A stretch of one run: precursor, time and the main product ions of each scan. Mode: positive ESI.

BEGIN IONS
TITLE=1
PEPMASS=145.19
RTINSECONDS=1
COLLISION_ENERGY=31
85.16 100
86.12 6
99.16 6
103.14 5
127.07 55
END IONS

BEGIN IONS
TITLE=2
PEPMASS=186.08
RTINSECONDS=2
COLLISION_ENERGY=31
95.13 10
104.16 11
110.11 30
120.06 12
139.13 11
142.98 19
167.05 40
168.08 23
168.98 38
170.09 100
END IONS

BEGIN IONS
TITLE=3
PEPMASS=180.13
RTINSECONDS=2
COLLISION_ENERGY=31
133.13 53
134.14 68
135.20 17
138.17 17
145.02 4
151.02 8
152.16 18
161.13 14
162.14 45
163.06 100
END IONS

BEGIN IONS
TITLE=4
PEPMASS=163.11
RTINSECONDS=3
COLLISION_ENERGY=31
89.09 28
101.26 6
107.09 100
117.09 20
131.15 5
132.07 13
134.06 9
144.04 6
145.09 19
146.07 17
END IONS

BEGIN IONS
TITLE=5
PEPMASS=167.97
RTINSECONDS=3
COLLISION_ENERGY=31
107.25 11
121.07 61
122.13 18
123.13 21
125.09 15
139.06 45
140.11 26
149.07 62
150.02 100
151.17 38
END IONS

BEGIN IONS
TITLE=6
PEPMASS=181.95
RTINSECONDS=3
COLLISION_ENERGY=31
133.14 45
134.16 100
135.13 42
136.21 6
138.17 11
154.14 8
163.23 12
164.06 22
END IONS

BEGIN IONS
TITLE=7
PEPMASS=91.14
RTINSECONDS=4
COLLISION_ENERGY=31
73.11 100
END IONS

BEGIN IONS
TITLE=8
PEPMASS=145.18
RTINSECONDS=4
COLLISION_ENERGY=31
85.14 100
86.13 5
99.11 5
103.15 5
127.06 53
END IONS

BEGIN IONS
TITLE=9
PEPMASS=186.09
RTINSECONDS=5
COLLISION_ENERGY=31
104.13 11
110.17 39
120.08 11
123.21 12
142.95 20
157.08 12
167.08 48
168.23 35
169.14 51
170.00 100
END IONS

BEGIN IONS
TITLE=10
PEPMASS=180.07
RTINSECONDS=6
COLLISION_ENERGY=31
132.26 7
133.15 52
134.14 60
135.22 16
138.17 16
151.00 10
152.09 22
161.08 11
162.05 47
163.04 100
END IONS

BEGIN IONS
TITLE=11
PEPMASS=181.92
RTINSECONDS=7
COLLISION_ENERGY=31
133.16 47
134.16 100
135.13 38
136.13 6
138.15 10
154.14 9
163.25 14
164.07 24
END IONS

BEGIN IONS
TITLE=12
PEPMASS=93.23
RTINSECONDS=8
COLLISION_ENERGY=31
57.12 15
75.07 100
END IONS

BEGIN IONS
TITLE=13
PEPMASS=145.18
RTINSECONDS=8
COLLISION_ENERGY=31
85.13 100
86.13 7
99.18 5
103.11 4
127.06 55
END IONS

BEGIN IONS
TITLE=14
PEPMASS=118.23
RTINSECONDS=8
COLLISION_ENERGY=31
59.31 4
72.13 100
75.09 7
86.26 5
90.13 8
99.06 5
100.10 40
101.17 15
118.21 7
END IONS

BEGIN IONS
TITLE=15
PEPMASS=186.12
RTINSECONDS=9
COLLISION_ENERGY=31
104.06 10
110.11 44
120.10 10
139.14 11
143.09 14
157.08 11
167.05 54
168.28 35
169.09 48
169.99 100
END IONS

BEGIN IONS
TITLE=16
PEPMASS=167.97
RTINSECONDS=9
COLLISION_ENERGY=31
121.11 45
122.11 25
123.19 13
125.18 13
126.09 11
139.12 37
140.14 36
149.06 61
150.00 100
151.13 39
END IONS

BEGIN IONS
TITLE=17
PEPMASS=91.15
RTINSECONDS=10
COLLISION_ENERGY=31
73.08 100
91.14 4
END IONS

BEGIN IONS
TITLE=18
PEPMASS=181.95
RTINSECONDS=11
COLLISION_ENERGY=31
133.15 53
134.15 100
135.11 43
136.21 7
138.13 12
153.23 6
154.08 10
163.10 12
163.99 30
END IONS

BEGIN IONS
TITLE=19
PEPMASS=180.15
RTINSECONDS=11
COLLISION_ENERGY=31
132.25 7
133.16 62
134.14 69
135.15 22
138.25 18
150.98 9
152.15 17
161.17 14
162.06 42
163.04 100
END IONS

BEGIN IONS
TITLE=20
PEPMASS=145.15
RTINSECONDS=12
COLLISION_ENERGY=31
85.14 100
86.11 6
99.19 6
103.13 5
127.05 59
END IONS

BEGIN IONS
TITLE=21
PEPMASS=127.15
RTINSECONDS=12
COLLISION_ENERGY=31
71.19 5
81.22 6
83.29 7
84.19 10
85.14 35
99.18 17
100.20 5
108.21 9
109.09 100
110.10 11
END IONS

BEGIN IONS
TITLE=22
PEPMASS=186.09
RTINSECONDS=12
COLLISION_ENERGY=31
104.07 11
110.08 35
120.10 14
123.13 10
142.91 18
157.12 12
167.06 43
168.24 31
169.14 47
170.01 100
END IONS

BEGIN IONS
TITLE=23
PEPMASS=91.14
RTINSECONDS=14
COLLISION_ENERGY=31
73.14 100
END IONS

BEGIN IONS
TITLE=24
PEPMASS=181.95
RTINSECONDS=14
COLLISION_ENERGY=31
133.16 50
134.15 100
135.13 40
136.17 7
138.17 13
154.09 9
163.10 10
163.99 28
END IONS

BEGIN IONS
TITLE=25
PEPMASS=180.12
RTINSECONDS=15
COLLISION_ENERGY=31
132.08 5
133.10 52
134.14 65
135.20 17
138.17 15
151.09 7
152.11 17
161.07 11
162.08 49
163.08 100
END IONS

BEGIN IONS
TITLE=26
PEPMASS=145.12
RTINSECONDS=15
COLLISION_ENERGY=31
85.13 100
86.15 6
99.11 5
103.19 5
127.07 51
END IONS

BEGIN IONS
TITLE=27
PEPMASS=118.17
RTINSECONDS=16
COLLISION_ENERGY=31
58.18 4
59.21 4
71.24 7
72.15 100
75.13 8
90.20 14
99.08 12
100.10 40
101.12 21
118.14 10
END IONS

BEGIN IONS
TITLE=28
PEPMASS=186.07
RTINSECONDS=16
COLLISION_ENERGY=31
104.13 9
110.12 29
120.11 10
139.13 9
142.89 18
157.07 9
167.12 41
168.19 22
169.02 35
170.00 100
END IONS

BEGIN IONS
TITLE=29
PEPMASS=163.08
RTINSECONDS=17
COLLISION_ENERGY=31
89.14 31
101.13 7
107.07 100
117.06 19
131.11 6
131.99 16
133.94 10
144.02 7
145.02 22
145.97 18
END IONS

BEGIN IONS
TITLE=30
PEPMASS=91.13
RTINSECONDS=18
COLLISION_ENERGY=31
72.20 6
73.13 100
END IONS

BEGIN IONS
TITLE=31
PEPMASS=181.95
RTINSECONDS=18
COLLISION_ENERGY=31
133.16 49
134.14 100
135.11 43
136.19 6
138.15 12
153.09 5
154.12 8
163.29 16
164.04 27
END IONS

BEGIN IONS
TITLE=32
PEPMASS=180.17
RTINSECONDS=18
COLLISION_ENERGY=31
133.15 54
134.14 85
135.11 20
138.13 17
145.14 4
151.10 7
152.12 14
161.24 11
162.10 46
163.14 100
END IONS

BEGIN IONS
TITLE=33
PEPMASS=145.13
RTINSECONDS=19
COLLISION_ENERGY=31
85.14 100
86.18 7
99.17 5
103.13 5
127.06 53
END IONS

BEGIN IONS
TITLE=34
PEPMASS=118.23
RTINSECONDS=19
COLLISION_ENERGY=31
72.16 100
75.11 8
76.10 4
90.07 11
91.12 4
99.13 5
100.09 44
101.07 21
118.11 9
END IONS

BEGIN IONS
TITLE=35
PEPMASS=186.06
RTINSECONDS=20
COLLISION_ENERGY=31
104.11 10
110.08 41
120.14 14
139.11 12
143.17 13
157.06 12
167.05 54
168.25 35
169.13 50
170.02 100
END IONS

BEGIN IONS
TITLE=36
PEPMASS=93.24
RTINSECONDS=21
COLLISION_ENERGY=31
57.20 9
75.07 100
END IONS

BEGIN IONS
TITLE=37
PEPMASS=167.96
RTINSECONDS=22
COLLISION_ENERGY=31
121.08 48
122.18 18
123.09 18
125.12 17
126.20 11
139.06 38
140.12 33
149.11 71
150.06 100
151.06 41
END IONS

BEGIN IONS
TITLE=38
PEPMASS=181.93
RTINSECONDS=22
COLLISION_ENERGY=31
133.16 47
134.14 100
135.11 45
136.17 6
138.17 12
153.08 5
154.13 8
163.14 12
164.05 24
END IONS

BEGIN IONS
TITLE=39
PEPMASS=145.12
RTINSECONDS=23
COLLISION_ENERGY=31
85.12 100
86.20 6
99.16 5
103.20 4
127.05 51
END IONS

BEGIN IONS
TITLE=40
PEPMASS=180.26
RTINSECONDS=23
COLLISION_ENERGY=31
132.33 6
133.15 61
134.15 100
135.13 22
138.14 15
145.08 4
152.17 14
161.00 7
162.10 46
163.06 98
END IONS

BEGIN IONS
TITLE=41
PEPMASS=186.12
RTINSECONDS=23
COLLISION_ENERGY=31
104.03 11
110.09 40
120.01 12
139.13 11
142.99 20
157.08 14
167.13 50
168.27 31
169.13 48
170.11 100
END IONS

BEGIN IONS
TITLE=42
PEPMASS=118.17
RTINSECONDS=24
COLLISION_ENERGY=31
59.19 5
71.35 5
72.15 100
75.13 8
90.18 12
99.03 6
100.09 44
101.05 14
118.16 8
END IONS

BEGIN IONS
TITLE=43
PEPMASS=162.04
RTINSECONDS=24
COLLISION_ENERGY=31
87.11 13
104.94 15
115.09 18
117.10 18
118.99 33
131.98 22
134.08 13
143.06 43
144.03 100
145.08 51
END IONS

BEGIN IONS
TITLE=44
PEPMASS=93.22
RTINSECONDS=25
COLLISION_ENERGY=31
57.11 11
75.07 100
END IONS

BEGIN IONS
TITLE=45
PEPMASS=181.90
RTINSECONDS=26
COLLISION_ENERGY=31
133.12 47
134.14 100
135.13 41
136.18 6
138.13 9
154.18 9
163.25 13
164.06 21
END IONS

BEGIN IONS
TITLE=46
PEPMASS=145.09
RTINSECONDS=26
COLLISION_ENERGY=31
85.12 100
86.13 6
99.10 5
103.20 5
127.05 53
END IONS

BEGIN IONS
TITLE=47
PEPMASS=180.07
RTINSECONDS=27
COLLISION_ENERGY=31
132.27 7
133.11 42
134.13 52
135.17 15
138.16 14
151.04 10
152.10 22
161.02 10
162.05 48
163.05 100
END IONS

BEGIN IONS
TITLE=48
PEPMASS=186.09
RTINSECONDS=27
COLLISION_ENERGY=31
104.05 10
110.10 36
120.12 10
139.12 12
143.06 14
157.15 12
167.09 48
168.23 35
169.05 40
170.09 100
END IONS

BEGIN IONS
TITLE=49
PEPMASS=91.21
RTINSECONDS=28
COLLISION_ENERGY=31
73.06 100
END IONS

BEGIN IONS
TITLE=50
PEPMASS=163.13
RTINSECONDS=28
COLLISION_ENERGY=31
89.06 30
101.06 7
105.17 7
107.08 100
117.05 23
132.05 16
134.01 10
135.03 6
145.08 23
145.96 25
END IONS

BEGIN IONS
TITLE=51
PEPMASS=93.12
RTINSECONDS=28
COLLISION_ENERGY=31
57.16 11
75.08 100
85.25 11
END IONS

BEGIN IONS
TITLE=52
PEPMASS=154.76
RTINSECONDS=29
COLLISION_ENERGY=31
93.15 9
95.11 11
108.01 10
109.13 32
110.21 12
126.11 14
127.11 12
135.97 100
137.08 69
145.70 9
END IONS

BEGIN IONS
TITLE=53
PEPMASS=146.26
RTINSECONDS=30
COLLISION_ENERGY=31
72.14 47
75.21 25
85.16 9
112.16 12
127.08 4
129.13 100
END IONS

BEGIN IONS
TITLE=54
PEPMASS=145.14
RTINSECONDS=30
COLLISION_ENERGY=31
85.11 100
86.19 7
99.19 6
103.18 5
127.08 62
136.68 11
END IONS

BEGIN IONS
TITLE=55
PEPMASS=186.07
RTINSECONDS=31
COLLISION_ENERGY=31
110.14 34
120.08 12
131.14 11
139.12 10
142.91 18
157.12 11
167.07 50
168.21 29
169.06 33
170.02 100
END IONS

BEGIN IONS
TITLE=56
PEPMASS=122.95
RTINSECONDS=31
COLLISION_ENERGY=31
57.23 17
67.18 15
79.15 58
81.14 100
94.10 13
95.14 68
104.14 8
105.11 36
114.72 19
123.10 7
END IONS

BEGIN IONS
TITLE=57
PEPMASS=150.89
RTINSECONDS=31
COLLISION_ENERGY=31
107.09 14
109.11 8
123.12 10
132.15 11
132.99 100
END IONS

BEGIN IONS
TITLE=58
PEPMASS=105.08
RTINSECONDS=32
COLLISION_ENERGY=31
87.16 100
END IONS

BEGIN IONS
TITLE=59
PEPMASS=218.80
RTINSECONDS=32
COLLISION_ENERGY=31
200.92 100
218.79 4
END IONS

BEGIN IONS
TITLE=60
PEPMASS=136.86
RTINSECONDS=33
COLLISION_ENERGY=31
80.92 5
93.08 7
95.16 8
107.14 5
108.09 14
109.10 6
115.97 4
116.97 5
118.03 100
119.09 25
END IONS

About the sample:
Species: Rattus norvegicus
MS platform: Thermo Q Exactive Orbitrap
Run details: method: positive mode, reversed phase C18-PFP; material: brain tissue; chromatography: Reversed phase; ACE Excel 2 C18-PFP (100 x 2.1mm, 2um)
Project: Cocaine administration and withdrawal
Repository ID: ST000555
